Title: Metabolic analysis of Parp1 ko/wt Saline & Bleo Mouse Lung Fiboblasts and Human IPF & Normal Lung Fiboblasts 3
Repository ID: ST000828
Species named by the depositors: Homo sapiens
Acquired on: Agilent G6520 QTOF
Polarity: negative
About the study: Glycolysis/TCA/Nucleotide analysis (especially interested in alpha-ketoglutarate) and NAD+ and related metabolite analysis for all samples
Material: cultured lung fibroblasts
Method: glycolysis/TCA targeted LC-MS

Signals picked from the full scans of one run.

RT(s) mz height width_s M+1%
338 59.014 6.7e3 118 -
341 114.055 9.7e3 46 -
341 710.278 6.5e3 51 30
342 358.126 3.4e3 40 34
347 171.137 4.8e3 48 -
348 217.022 4.9e3 13 -
352 318.098 9.5e3 76 -
352 421.172 6.0e3 32 -
354 164.071 3.8e4 32 10
354 317.119 1.1e4 69 -
356 549.173 8.0e3 69 -
357 292.071 5.0e4 89 -
359 171.006 1.1e4 80 -
360 316.116 9.5e4 71 -
360 168.042 3.4e3 76 -
361 242.079 8.2e4 78 10
361 217.019 3.6e3 7 -
361 551.171 3.3e3 63 -
362 203.082 1.8e4 30 15
362 293.075 5.1e3 90 -
362 256.094 3.8e3 80 -
363 573.217 4.2e3 56 -
363 428.108 3.7e3 62 15
364 294.069 1.8e4 87 -
367 806.274 6.9e3 61 32
367 460.183 3.9e3 27 -
371 379.082 3.4e3 119 -
373 282.083 1.4e4 48 -
374 148.043 9.9e3 44 -
374 377.084 8.9e3 122 -
374 405.146 3.4e3 31 23
375 212.001 2.6e4 19 12
377 157.122 6.9e3 57 -
377 222.133 4.2e3 106 -
398 134.894 1.0e4 131 -
403 247.040 3.9e3 67 -
405 136.891 3.8e3 89 -
409 345.142 5.4e3 31 -
412 143.107 4.5e3 36 -
417 130.051 4.9e3 57 -
420 600.321 1.0e4 30 -
423 599.318 3.4e4 27 -
424 392.133 6.0e3 29 20
424 379.247 4.3e3 44 29
430 329.189 1.1e4 23 -
433 135.030 2.0e5 36 7
433 619.287 2.3e4 25 31
433 597.303 6.4e3 28 37
433 388.196 5.5e3 38 -
434 213.113 4.8e3 24 13
437 389.193 7.8e3 40 29
439 387.193 2.1e4 41 -
439 414.212 1.1e4 19 29
440 571.287 9.9e3 33 -
441 864.573 3.3e3 36 54
450 351.217 7.1e4 34 23
451 333.206 9.1e3 38 24
451 315.195 7.6e3 36 27
456 353.229 6.0e3 47 -
461 834.528 1.2e5 28 50
462 836.542 8.9e4 26 45
463 838.557 6.6e4 25 44
464 832.512 5.3e3 22 55
465 207.069 8.7e3 370 -
467 810.528 1.7e5 22 47
467 842.589 4.7e3 26 59
468 182.012 6.4e3 27 -
471 171.102 3.5e3 52 -
472 812.540 6.8e4 23 39
472 808.510 1.3e4 22 47
472 806.496 1.0e4 22 54
474 816.572 5.5e3 25 43
476 815.560 6.1e3 23 -
480 788.543 1.7e5 20 45
480 786.528 5.8e4 19 45
481 782.496 1.1e4 20 48
481 784.510 6.8e3 20 41
483 383.242 1.8e4 31 25
485 175.042 1.1e4 369 -
485 115.076 5.4e3 29 -
487 760.511 3.8e4 24 44
488 758.495 7.0e3 23 48
490 173.093 4.3e3 54 -
500 732.480 8.0e3 24 46
501 734.494 5.3e3 26 45
502 242.176 6.7e3 24 -
506 514.282 1.3e4 31 -
508 269.078 5.4e3 33 11
509 535.152 1.1e4 25 -
510 515.285 4.5e3 29 -
513 267.073 2.7e5 34 13
516 303.049 2.8e4 35 13
517 483.114 1.1e4 66 -
518 539.136 7.8e3 53 23
523 180.066 3.3e4 25 12
523 353.232 7.6e3 26 25
524 389.207 5.4e3 18 -
525 248.972 6.3e3 45 -
526 247.040 4.8e3 23 -
529 392.086 1.3e4 19 -
540 628.174 1.4e4 42 25
547 374.035 8.1e3 30 -
547 625.065 5.4e3 29 -
548 79.957 7.5e3 30 -
548 190.053 3.5e3 30 -
549 626.061 7.3e3 31 18
549 1062.612 6.2e3 21 48
550 124.006 1.4e6 29 3
550 624.064 2.6e4 30 -
550 999.108 2.1e4 24 34
550 1124.620 4.4e3 21 106
551 249.021 9.7e4 29 8
551 499.049 7.4e4 30 14
551 874.093 6.4e4 26 26
551 749.078 5.1e4 29 22
551 1124.122 1.9e4 22 55
551 1061.613 5.7e3 22 67
551 1063.110 3.3e3 22 57
552 1186.627 6.0e3 21 72
555 878.088 4.4e3 27 -
559 369.227 7.2e3 42 -
565 261.060 3.4e3 9 -
567 166.017 1.0e4 36 -
570 286.977 5.0e3 37 10
571 271.003 6.2e3 38 -
572 118.050 1.2e4 22 -
575 469.099 1.3e4 54 20
575 468.102 3.9e3 48 -
577 131.082 1.3e4 27 -
579 174.087 1.5e4 29 -
583 248.972 6.7e3 75 -
590 127.050 2.0e4 31 -
593 145.061 2.5e5 31 6
596 128.036 7.5e3 34 -
599 217.003 3.9e3 188 -
602 125.000 3.3e3 11 -
605 136.891 3.3e3 81 -
608 134.894 8.4e3 102 -
619 124.995 3.5e3 14 -
630 980.016 1.0e6 221 22
630 996.012 5.9e5 4 25
630 119.036 5.1e5 4 7
630 955.971 4.9e5 48 19
630 805.985 2.8e5 4 16
630 1040.038 2.4e5 4 28
630 727.991 5.8e4 4 14
630 982.995 4.2e4 4 18
630 705.990 4.1e4 4 16
630 966.995 3.6e4 4 20
630 896.014 2.8e4 4 20
630 827.985 1.9e4 4 16
630 880.020 1.9e4 7 22
630 855.977 1.8e4 6 16
630 581.956 1.2e4 4 -
630 1176.237 9.0e3 4 43
630 940.000 8.3e3 6 31
630 1033.986 6.3e3 6 25
630 1030.011 5.9e3 170 30
630 605.995 5.3e3 6 -
630 978.973 5.1e3 4 -
630 691.973 4.1e3 5 -
630 693.971 4.0e3 5 -
630 796.019 4.0e3 5 -
630 1046.000 3.9e3 4 -
630 357.930 3.8e3 5 -
630 1005.969 3.4e3 6 28
640 429.106 3.3e3 17 -
641 154.061 2.7e4 31 10
642 572.297 3.7e3 13 36
645 214.048 1.3e5 23 7
645 524.298 3.0e4 12 28
645 274.006 6.3e3 15 -
645 113.035 5.7e3 27 -
645 451.085 5.1e3 16 18
646 701.189 1.5e4 34 28
646 140.011 7.0e3 23 -
647 570.281 4.7e3 12 33
648 272.006 1.9e4 20 -
649 131.045 3.4e4 28 -
649 568.266 6.9e3 14 35
649 248.042 3.8e3 54 -
650 114.020 3.5e3 26 -
652 249.037 1.0e4 53 -
652 261.056 6.0e3 49 -
652 329.965 5.2e3 17 -
654 522.282 6.0e3 15 30
655 247.040 2.7e4 50 -
656 544.266 6.1e3 13 34
660 208.934 5.1e3 25 -
663 300.038 8.2e3 28 -
664 221.011 2.9e4 8 15
664 298.989 1.3e4 9 -
664 148.987 4.4e3 7 -
665 199.037 1.4e4 11 7
665 293.032 4.5e3 7 -
665 150.886 3.7e3 22 -
667 1010.025 1.9e4 16 25
669 268.800 1.2e4 15 -
669 270.797 8.5e3 15 -
669 266.802 8.2e3 14 -
669 92.927 7.9e3 31 -
669 187.043 4.2e3 12 -
669 152.883 3.8e3 20 -
670 94.924 5.7e3 28 -
670 560.589 3.5e3 11 -
670 326.758 3.4e3 16 -
670 444.671 3.3e3 11 -
671 146.982 8.7e3 14 4
671 89.024 3.4e3 14 -
672 189.040 1.9e4 15 -
672 171.026 8.8e3 13 11
673 218.103 4.5e4 11 9
673 254.080 3.3e3 10 -
682 128.035 1.6e4 16 -
687 152.995 4.4e3 16 -
696 185.022 4.0e3 18 -
698 118.969 6.5e3 92 -
699 362.979 5.2e3 78 -
703 305.022 1.9e4 79 -
705 116.971 1.7e4 107 -
708 223.019 1.3e4 87 -
709 387.024 1.3e4 66 -
710 141.016 1.6e5 110 -
711 345.014 8.0e3 75 -
711 217.003 3.8e3 100 -
713 142.019 8.8e3 105 -
713 328.983 5.4e3 89 -
714 386.941 3.6e3 88 -
715 59.014 3.3e4 114 4
715 469.026 5.4e3 62 -
715 427.015 3.8e3 69 16
715 444.981 3.4e3 63 -
716 280.976 3.9e3 90 -
716 263.012 3.6e3 93 -
716 320.971 3.5e3 74 -
717 246.980 6.1e3 92 -
717 410.985 5.3e3 72 -
718 492.987 3.6e3 71 -
743 135.029 1.1e4 30 -
743 181.009 4.8e3 101 -
754 451.088 6.4e4 45 17
754 450.092 1.5e4 44 -
758 453.093 3.6e3 36 17
760 176.983 5.5e3 168 -
763 165.040 6.6e3 22 -
764 469.097 4.8e3 35 19
770 245.042 2.4e4 17 9
776 195.050 7.6e3 14 -
781 175.042 5.6e3 113 -
788 308.097 4.6e3 16 18
795 191.019 6.9e3 18 -
795 145.013 3.3e3 20 -
796 142.998 2.6e4 27 7
796 111.008 5.4e3 21 -
796 190.034 3.5e3 14 -
797 226.996 7.1e4 21 -
797 173.008 2.3e4 25 11
797 99.008 1.9e4 22 6
797 208.985 1.3e4 25 9
797 112.987 1.2e4 23 -
797 129.018 1.0e4 19 7
797 226.011 9.5e3 17 -
797 115.003 5.9e3 18 -
798 175.025 7.6e4 17 8
798 228.993 2.2e4 22 7
798 57.035 4.7e3 17 -
800 228.003 6.9e3 20 -
801 151.025 4.2e4 22 8
801 87.009 4.1e3 15 -
803 217.002 3.5e3 125 -
809 324.092 8.5e3 14 -
834 695.463 3.3e3 50 -
839 146.044 4.3e3 14 -
851 175.033 7.2e3 16 -
853 236.014 3.8e3 16 -
854 211.970 7.8e3 16 -
855 167.020 2.1e4 13 -
855 331.012 1.4e4 12 12
856 287.049 5.3e4 12 11
856 309.030 1.2e4 12 11
856 189.988 1.1e4 16 -
856 88.040 6.1e3 15 5
856 486.030 5.2e3 10 -
857 132.029 2.3e5 15 5
857 154.011 1.8e4 16 6
857 442.068 6.9e3 10 16
857 114.019 4.1e3 16 -
857 214.032 4.0e3 15 11
857 71.014 3.3e3 15 -
858 115.003 1.0e4 15 7
859 191.985 3.8e3 18 -
864 323.046 9.0e3 10 12
864 345.026 7.4e3 7 13
865 301.064 2.6e4 11 12
865 671.463 3.4e3 51 -
868 228.047 4.2e3 17 -
869 645.448 9.3e3 33 -
870 128.034 4.4e4 15 -
870 359.043 1.3e4 15 -
871 146.045 4.0e5 15 6
871 315.080 5.4e4 14 13
871 206.001 6.0e3 21 -
872 337.061 2.2e4 14 15
872 102.056 4.7e3 14 -
872 528.078 3.9e3 13 23
872 646.451 3.8e3 34 -
872 673.478 3.6e3 51 53
872 331.054 3.3e3 11 -
873 129.034 3.5e3 17 -
874 168.027 3.0e4 20 8
875 647.461 3.6e3 34 39
876 204.004 1.7e4 21 7
876 225.986 6.7e3 24 -
884 160.061 7.9e3 14 13
896 168.042 3.2e4 18 6
897 242.079 1.6e4 17 10
897 220.032 3.3e3 17 -
898 218.034 7.9e3 20 -
929 197.969 8.4e3 19 -
930 445.051 1.2e4 14 18
930 213.944 4.0e3 18 -
931 303.012 1.0e4 12 7
931 281.029 9.2e3 11 -
931 217.989 7.6e3 17 -
931 318.985 7.6e3 13 7
931 444.029 3.3e3 9 -
932 140.011 9.3e4 15 -
932 78.959 1.2e4 15 -
933 288.119 6.6e3 12 30
933 274.103 4.3e3 12 -
934 320.091 5.0e3 12 16
942 419.062 1.9e4 24 -
942 418.066 4.4e3 27 -
949 437.073 1.3e4 29 -
949 436.076 3.3e3 26 -
958 645.448 4.5e3 21 -
960 247.040 5.4e3 91 -
969 328.057 3.8e4 22 -
969 657.121 5.3e3 15 26
969 386.015 3.5e3 26 -
970 306.076 5.2e5 18 12
970 272.088 1.8e4 18 15
970 345.034 4.1e3 25 -
971 635.140 1.7e4 15 28
971 143.045 5.3e3 16 -
971 346.029 4.2e3 23 19
972 329.060 5.0e3 23 -
973 651.114 1.2e4 16 29
973 673.095 6.9e3 17 -
973 309.076 3.5e3 16 -
974 344.031 2.9e4 24 -
974 401.989 5.4e3 28 -
974 128.034 4.7e3 23 -
975 288.065 3.3e3 19 -
982 248.971 7.2e3 36 -
988 309.098 3.2e3 10 -
993 174.040 1.8e4 10 -
995 161.044 3.9e3 8 -
997 187.097 3.4e3 12 -
998 147.029 1.3e4 11 8
998 129.020 3.8e3 11 -
1001 613.138 1.0e4 13 28
1002 135.027 8.1e3 15 9
1003 133.013 1.5e5 16 5
1004 115.003 3.3e4 17 5
1004 629.132 4.2e3 12 27
1006 71.014 6.6e3 16 -
1007 586.093 1.6e4 13 24
1011 300.048 4.9e3 22 -
1013 229.011 4.4e4 15 6
1013 171.005 1.3e4 13 8
1013 138.979 4.7e3 21 -
1015 278.034 3.8e3 16 13
1015 459.029 3.7e3 11 -
1016 489.039 5.7e3 13 14
1017 326.980 3.3e3 11 -
1018 265.041 1.3e4 14 -
1018 96.969 9.6e3 26 -
1018 357.086 5.5e3 21 -
1019 289.032 2.5e4 14 15
1020 784.147 4.8e3 14 36
1020 549.061 3.6e3 13 18
1021 394.944 3.9e3 13 -
1022 356.990 1.1e4 12 10
1022 316.979 5.1e3 22 -
1022 199.000 4.0e3 16 -
1023 606.072 8.4e4 14 20
1023 519.050 1.2e4 13 15
1024 259.021 1.3e5 18 7
1024 302.532 6.7e3 15 20
1024 261.035 3.9e3 17 -
1024 563.064 3.8e3 16 23
1024 541.032 3.2e3 15 24
1025 644.028 8.7e3 20 25
1025 628.055 7.2e3 16 22
1025 146.045 5.8e3 12 -
1025 557.005 5.4e3 13 -
1027 332.954 6.5e3 19 -
1031 322.043 2.3e4 12 -
1032 565.046 6.4e4 12 18
